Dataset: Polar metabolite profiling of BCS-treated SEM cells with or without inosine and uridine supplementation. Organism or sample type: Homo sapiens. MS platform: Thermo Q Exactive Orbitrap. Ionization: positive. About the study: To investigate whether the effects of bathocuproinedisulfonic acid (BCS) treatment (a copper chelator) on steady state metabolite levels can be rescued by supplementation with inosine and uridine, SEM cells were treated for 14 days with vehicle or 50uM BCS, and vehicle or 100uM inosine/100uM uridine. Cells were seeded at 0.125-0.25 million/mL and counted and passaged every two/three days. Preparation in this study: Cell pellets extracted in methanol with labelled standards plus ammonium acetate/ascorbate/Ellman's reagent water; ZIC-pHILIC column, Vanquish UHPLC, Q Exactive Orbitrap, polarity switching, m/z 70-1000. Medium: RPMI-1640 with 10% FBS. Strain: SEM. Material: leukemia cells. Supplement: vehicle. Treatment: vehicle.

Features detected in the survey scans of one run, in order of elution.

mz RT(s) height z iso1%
290.058 327 6.2e4 - -
124.039 327 5.7e4 - -
159.076 328 2.5e5 - -
85.028 328 1.1e5 - -
370.331 328 1.0e5 - -
396.979 328 8.9e4 - -
172.116 328 8.1e4 - -
602.000 329 8.9e4 - -
183.102 329 7.1e4 - -
120.030 329 6.4e4 - -
121.069 330 7.1e5 1 16
84.044 330 6.5e5 - -
305.102 330 1.4e5 - -
414.234 330 1.1e5 - -
614.482 330 9.5e4 - -
120.100 330 7.1e4 - -
169.086 330 6.8e4 - -
142.086 330 6.5e4 - -
138.076 332 5.0e5 - -
72.044 332 3.9e5 - -
548.010 332 3.3e5 - -
237.196 332 3.0e5 - -
141.066 332 2.7e5 - -
147.080 332 1.2e5 - -
498.027 332 1.1e5 - -
518.034 332 1.0e5 - -
104.059 332 9.6e4 - -
112.087 332 9.6e4 - -
240.152 332 7.8e4 - -
445.382 332 6.4e4 - -
117.102 332 5.9e4 - -
378.169 332 5.5e4 - -
143.081 333 6.4e5 - -
221.113 333 5.2e5 - -
201.087 333 3.5e5 - -
275.087 333 2.7e5 - -
191.103 333 1.4e5 - -
120.070 333 1.2e5 - -
845.437 333 1.0e5 - -
101.071 333 1.0e5 - -
